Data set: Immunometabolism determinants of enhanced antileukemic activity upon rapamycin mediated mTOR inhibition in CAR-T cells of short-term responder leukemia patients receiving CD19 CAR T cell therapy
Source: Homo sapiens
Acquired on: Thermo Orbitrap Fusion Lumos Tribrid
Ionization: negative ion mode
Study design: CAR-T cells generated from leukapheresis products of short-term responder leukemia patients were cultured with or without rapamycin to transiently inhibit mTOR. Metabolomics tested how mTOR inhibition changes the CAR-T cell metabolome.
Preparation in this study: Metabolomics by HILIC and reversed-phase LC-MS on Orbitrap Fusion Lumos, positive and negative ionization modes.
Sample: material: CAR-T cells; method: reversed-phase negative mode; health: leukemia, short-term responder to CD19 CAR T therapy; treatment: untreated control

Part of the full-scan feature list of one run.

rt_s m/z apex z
43 311.834 1.5e5 1
43 376.783 7.1e4 -
44 102.934 9.4e4 -
44 235.915 9.4e4 -
44 235.912 9.3e4 -
45 424.818 1.3e5 -
45 251.822 8.7e4 -
45 114.952 7.9e4 -
47 446.766 1.4e5 -
47 102.934 9.0e4 -
47 285.908 4.6e5 -
47 568.771 6.9e4 -
48 170.942 1.5e5 -
49 205.840 2.2e5 -
49 197.940 1.2e5 -
49 229.874 1.4e5 -
50 315.864 2.2e5 -
50 207.837 2.0e5 -
51 134.895 2.6e5 -
51 224.861 1.1e5 -
51 199.936 8.5e4 -
51 102.934 8.6e4 -
53 136.892 8.2e4 -
53 172.937 1.0e5 -
54 347.836 1.0e5 -
54 421.841 9.8e4 1
54 208.934 8.0e4 -
55 230.909 4.2e5 1
55 466.834 4.1e5 1
55 304.909 2.8e5 1
55 389.886 2.1e5 1
55 423.837 1.2e5 1
55 308.905 1.2e5 -
55 353.883 1.1e5 -
55 375.831 1.1e5 1
55 312.917 1.0e5 -
55 273.911 9.3e4 -
55 265.877 9.3e4 -
55 246.960 8.6e4 -
55 101.934 8.5e4 -
55 246.886 7.0e4 -
56 130.984 7.3e5 1
56 100.934 7.0e5 -
56 163.897 2.2e5 -
56 148.950 2.0e5 -
56 119.907 1.9e5 -
56 288.937 1.7e5 -
56 534.821 1.4e5 1
56 457.874 1.3e5 -
56 184.903 8.0e4 -
56 150.947 7.6e4 -
56 174.956 7.1e5 1
56 420.841 6.4e5 -
56 132.923 4.7e5 -
56 343.894 4.5e5 1
56 329.839 3.2e5 -
56 602.809 1.2e5 -
56 340.946 1.2e5 -
56 298.896 1.1e5 -
56 410.812 8.3e4 -
56 252.891 8.0e4 -
56 102.989 6.9e4 -
56 353.896 6.8e4 -
57 488.828 5.1e5 1
57 303.913 4.4e5 -
57 411.881 4.0e5 -
57 556.816 3.6e5 -
57 479.868 2.8e5 -
57 397.826 2.6e5 -
57 258.916 2.2e5 -
57 408.934 2.1e5 -
57 242.944 2.1e5 -
57 260.916 1.6e5 -
57 485.881 1.3e5 -
57 375.878 1.3e5 -
57 299.919 1.2e5 -
57 514.753 1.2e5 -
57 275.919 1.1e5 -
57 256.846 1.0e5 -
57 116.922 7.7e4 -
58 396.891 5.9e5 -
58 184.916 5.0e5 -
58 326.903 3.8e5 -
58 328.904 2.9e5 -
58 320.891 2.9e5 -
58 151.071 2.4e5 -
58 334.911 2.2e5 -
58 297.901 1.6e5 -
58 310.931 1.5e5 -
58 252.903 1.5e5 -
58 164.957 9.5e4 -
58 410.861 7.2e5 -
58 342.873 7.1e5 -
58 711.838 7.0e5 -
58 770.866 5.7e5 1
58 501.863 5.5e5 -
58 478.848 5.4e5 -
58 569.850 4.0e5 -
58 433.876 3.6e5 -
58 274.885 3.5e5 -
58 530.866 3.2e5 -
58 462.879 3.1e5 -
58 582.880 3.1e5 -
58 600.854 2.8e5 -
58 464.879 2.8e5 -
58 637.838 2.8e5 -
58 532.866 2.7e5 -
58 666.841 2.7e5 -
58 514.892 2.7e5 -
58 650.868 2.7e5 -
58 668.841 2.6e5 -
58 378.918 2.6e5 -
58 734.828 2.3e5 -
58 398.887 2.1e5 -
58 705.825 2.0e5 -
58 736.829 1.9e5 -
58 102.957 1.4e5 -
58 393.894 1.1e5 -
59 546.835 6.0e5 -
59 614.823 5.2e5 -
59 779.825 4.8e5 1
59 200.965 4.6e5 -
59 854.330 4.5e5 2
59 786.343 4.5e5 2
59 682.811 4.4e5 -
59 838.852 3.8e5 -
59 886.772 3.8e5 -
59 446.905 3.4e5 -
59 750.797 3.4e5 -
59 847.810 3.3e5 -
59 718.356 3.1e5 2
59 598.854 3.1e5 -
59 818.786 2.9e5 -
59 669.848 2.9e5 -
59 906.840 2.6e5 -
59 816.358 2.5e5 -
59 922.817 2.2e5 -
59 580.865 2.2e5 -
59 312.943 2.1e5 -
59 802.815 2.0e5 -
59 1022.748 1.9e5 -
59 915.799 1.8e5 -
59 512.879 1.5e5 -
59 308.916 1.0e5 -
60 781.863 5.4e5 2
60 747.869 5.1e5 2
60 849.850 5.0e5 -
60 713.876 4.6e5 -
60 883.844 4.6e5 -
60 752.349 4.0e5 -
60 954.760 3.8e5 -
60 679.882 3.7e5 2
60 737.835 3.5e5 -
60 771.829 3.5e5 -
60 956.312 3.4e5 -
60 755.856 3.1e5 -
60 703.842 2.8e5 -
60 1024.299 2.8e5 -
60 990.305 2.7e5 2
60 334.924 2.3e5 -
60 850.352 2.2e5 -
60 645.889 2.0e5 -
60 290.935 2.0e5 -
60 714.377 1.5e5 -
60 764.844 1.4e5 -
60 444.891 1.1e5 -
60 820.337 5.0e5 -
60 888.324 4.0e5 -
60 985.825 3.4e5 -
60 380.904 3.0e5 -
60 925.824 2.7e5 -
60 156.975 2.7e5 -
60 857.838 2.7e5 -
60 839.816 2.6e5 -
60 805.822 2.6e5 -
60 873.810 2.5e5 -
60 891.832 2.4e5 -
60 959.818 2.3e5 -
60 358.922 2.1e5 -
60 907.803 2.0e5 -
60 831.832 2.0e5 -
61 815.857 4.7e5 -
61 922.318 3.6e5 -
61 823.844 3.0e5 -
61 1053.810 2.9e5 -
61 941.797 2.5e5 -
61 884.346 2.2e5 -
61 1058.293 2.1e5 -
61 797.838 2.0e5 -
61 562.898 2.0e5 -
61 1061.800 1.8e5 1
61 446.876 1.8e5 -
61 729.850 1.7e5 -
61 933.812 1.5e5 -
61 1155.795 6.3e5 -
61 917.838 4.6e5 -
61 1014.799 2.5e5 -
61 1274.431 2.4e5 3
61 993.813 2.2e5 -
61 448.892 2.0e5 -
62 951.832 4.7e5 -
62 1175.280 4.3e5 -
62 1223.781 4.1e5 -
62 1201.119 3.9e5 -
62 789.850 3.1e5 -
63 974.160 7.4e5 -
63 246.945 6.3e5 -
63 1087.807 6.2e5 -
63 1133.132 5.2e5 -
63 654.870 4.4e5 -
63 1110.470 4.4e5 3
63 1093.465 4.0e5 -
63 1364.745 3.6e5 -
63 1297.430 3.4e5 -
63 1246.445 3.3e5 -
63 1359.756 3.3e5 -
63 1047.293 3.1e5 -
63 1189.783 1.8e5 -
63 1129.787 1.7e5 -
63 1160.785 7.7e5 -
63 1310.753 7.5e5 -
63 1276.759 7.4e5 1
63 1141.286 7.0e5 2
63 1284.745 6.5e5 -
63 1178.122 6.5e5 -
63 1183.777 6.5e5 -
63 1093.131 6.3e5 -
63 1019.820 6.2e5 -
63 1075.459 5.7e5 -
63 1296.759 5.5e5 -
63 1378.739 5.3e5 -
63 1209.273 5.1e5 2
63 1269.274 5.0e5 2
63 1319.423 4.7e5 -
63 1025.145 4.4e5 3
63 1291.434 4.4e5 -
63 1223.448 4.3e5 -
63 1337.260 4.3e5 -
63 1274.096 4.3e5 -
63 1088.141 4.2e5 -
63 1161.119 4.2e5 -
63 877.324 3.9e5 -
63 631.381 3.9e5 -
63 1234.096 3.8e5 -
63 911.317 3.7e5 2
63 596.885 3.7e5 -
63 1133.466 3.5e5 3
63 945.310 3.5e5 -
63 1121.119 3.3e5 -
63 1438.739 3.2e5 -
63 1387.408 3.1e5 -
63 382.920 3.1e5 -
63 1386.727 2.9e5 1
63 1324.743 2.9e5 -
63 974.828 2.7e5 -
64 1206.110 7.0e5 -
64 1042.482 6.7e5 -
64 951.497 6.5e5 -
64 1138.457 5.8e5 -
64 1052.795 5.5e5 -
64 1184.115 5.5e5 -
64 586.882 5.4e5 -
64 1120.784 5.3e5 -
64 1251.763 5.2e5 -
64 1065.143 5.1e5 -
64 1235.280 5.1e5 2
64 1070.470 5.1e5 -
64 1182.765 4.9e5 -
64 1342.085 4.8e5 -
64 1243.267 4.7e5 -
64 1206.444 4.7e5 -
64 979.305 4.7e5 -
64 1042.816 4.6e5 -
64 843.330 4.6e5 2
64 1116.128 4.5e5 -
64 1065.478 4.5e5 3
64 518.895 4.5e5 -
64 1070.801 4.5e5 -
64 1138.790 4.4e5 -
64 1277.260 4.3e5 -
64 450.908 4.2e5 -
64 1311.254 4.1e5 -
64 1229.107 4.1e5 -
64 1412.734 4.1e5 -
64 1250.753 4.0e5 -
64 809.336 4.0e5 -
64 974.494 4.0e5 -
64 1303.267 3.9e5 -
64 1002.813 3.9e5 -
64 1030.135 3.8e5 -
64 1156.129 3.7e5 -
64 1178.457 3.6e5 3
64 1291.769 3.2e5 -
64 934.160 3.1e5 -
64 1472.734 2.9e5 -
64 1345.248 2.9e5 -
64 1189.107 2.7e5 -
64 980.152 2.7e5 -
64 858.834 2.5e5 -
64 516.879 2.4e5 -
65 620.846 6.9e5 -
65 1114.778 6.0e5 1
65 552.858 5.6e5 -
65 484.871 3.9e5 -
66 816.824 6.8e5 -
66 128.960 3.9e5 -
68 280.874 6.9e5 -
68 476.733 6.6e5 -
68 466.732 5.2e5 -
68 534.692 4.5e5 -
68 552.683 4.4e5 -
68 338.833 4.2e5 -
68 494.724 4.0e5 -
69 474.739 7.5e5 -
69 528.703 7.3e5 -
69 214.836 7.3e5 -
69 588.885 7.2e5 -
69 368.757 6.7e5 -
69 110.899 6.6e5 -
69 366.760 6.3e5 -
69 406.731 6.3e5 -
69 424.719 5.9e5 -
69 402.737 5.9e5 -
69 670.822 4.4e5 -
69 356.825 4.2e5 -
69 238.863 3.8e5 -
69 173.104 3.2e5 -
69 310.799 2.6e5 -
69 354.828 7.4e5 -
69 497.172 4.8e5 -
69 534.742 3.5e5 -
69 183.963 3.2e5 -
69 416.781 3.0e5 -
69 594.924 2.8e5 -
69 228.861 2.2e5 -
70 248.864 7.0e5 -
70 250.861 6.6e5 -
70 138.915 6.2e5 -
70 534.968 5.3e5 -
70 132.030 4.3e5 -
70 474.787 4.0e5 -
70 510.763 3.3e5 -
70 348.820 3.1e5 -
70 476.784 2.9e5 -
70 227.984 2.8e5 -
70 310.864 2.0e5 -
70 403.904 1.9e5 -
70 654.928 1.5e5 -
70 131.046 1.3e5 -
70 230.858 1.2e5 -
70 126.003 1.1e5 -
70 454.803 6.4e5 -
70 243.966 5.9e5 -
70 206.002 4.7e5 -
70 416.829 4.6e5 -
70 596.969 4.1e5 -
70 455.028 4.0e5 -
70 214.049 3.6e5 -
70 345.946 3.4e5 -
70 168.028 3.3e5 -
70 158.847 3.3e5 -
70 168.043 3.2e5 -
70 258.874 3.0e5 -
70 138.890 2.9e5 -
70 344.019 2.4e5 -
70 363.926 2.4e5 -
70 181.072 1.9e5 -
70 166.833 1.8e5 -
70 421.884 1.6e5 -
70 574.761 1.5e5 -
70 347.943 1.4e5 -
70 716.927 1.3e5 -
70 465.905 1.2e5 -
70 373.025 1.1e5 -
70 410.773 8.7e4 -
70 654.702 7.8e4 -
71 396.844 7.5e5 -
71 128.035 6.6e5 -
71 170.902 6.0e5 -
71 287.987 3.9e5 -
71 171.007 3.4e5 -
71 407.946 2.6e5 -
71 254.903 2.4e5 -
71 574.986 2.4e5 -
71 142.975 2.3e5 -
71 255.816 2.1e5 -
71 225.829 1.7e5 -
71 195.800 1.5e5 -
71 363.982 1.4e5 -
71 694.946 1.1e5 -
71 102.056 1.1e5 -
71 280.036 1.1e5 -
71 358.870 1.0e5 -
71 346.016 9.3e4 -
71 525.978 7.0e4 -
71 443.923 6.9e4 -
72 319.812 6.9e5 -
72 252.905 6.3e5 -
72 321.809 5.2e5 -
72 169.834 5.0e5 -
